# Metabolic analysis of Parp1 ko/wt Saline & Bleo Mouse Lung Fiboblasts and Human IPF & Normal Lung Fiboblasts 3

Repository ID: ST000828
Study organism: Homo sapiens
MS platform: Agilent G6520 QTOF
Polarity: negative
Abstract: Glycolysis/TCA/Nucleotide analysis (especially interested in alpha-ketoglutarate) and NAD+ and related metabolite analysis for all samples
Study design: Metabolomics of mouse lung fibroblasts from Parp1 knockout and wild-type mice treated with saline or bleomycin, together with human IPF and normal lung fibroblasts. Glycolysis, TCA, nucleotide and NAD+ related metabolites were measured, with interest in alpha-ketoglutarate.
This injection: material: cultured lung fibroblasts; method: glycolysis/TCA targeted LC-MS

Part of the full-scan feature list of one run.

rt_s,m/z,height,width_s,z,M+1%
1443,192.901,1.0e3,67,-,-
1445,959.992,1.9e3,7,-,-
1450,233.923,1.1e3,98,-,-
1451,119.135,1.2e3,8,-,-
1452,194.937,8.7e2,8,-,-
1453,256.235,1.2e3,86,-,-
1453,984.007,1.1e3,22,-,-
1453,234.924,9.7e2,11,-,-
1455,174.954,2.8e3,259,-,-
1455,292.888,8.7e2,4,-,-
1455,241.216,8.4e2,47,-,-
1457,1062.017,3.0e3,336,-,-
1457,168.913,9.7e2,61,-,-
1457,171.136,8.7e2,9,-,-
1457,176.983,8.3e2,29,-,-
1457,143.106,7.6e2,14,-,-
1458,168.911,8.1e2,23,-,-
1459,959.981,1.2e3,21,-,-
1459,288.909,1.1e3,17,-,-
1459,325.019,8.0e2,6,-,-
1459,176.044,7.7e2,5,-,-
1461,330.913,1.9e3,236,-,-
1462,208.072,7.5e2,12,-,-
1464,156.988,1.1e3,47,-,-
1465,292.891,1.3e3,8,-,-
1465,270.933,1.0e3,41,-,-
1466,173.957,2.5e3,252,-,-
1466,288.907,1.4e3,21,-,-
1466,248.887,9.2e2,13,-,-
1467,176.044,9.9e2,13,-,-
1468,312.906,1.3e3,57,-,-
1468,984.014,9.9e2,8,-,-
1468,292.889,9.6e2,12,-,-
1468,284.267,8.2e2,117,-,-
1470,128.034,1.1e3,98,-,-
1472,261.058,1.4e3,17,-,-
1473,121.031,8.4e2,17,-,-
1474,248.972,1.4e3,15,-,-
1474,230.913,8.3e2,7,-,-
1475,270.880,1.1e3,66,-,-
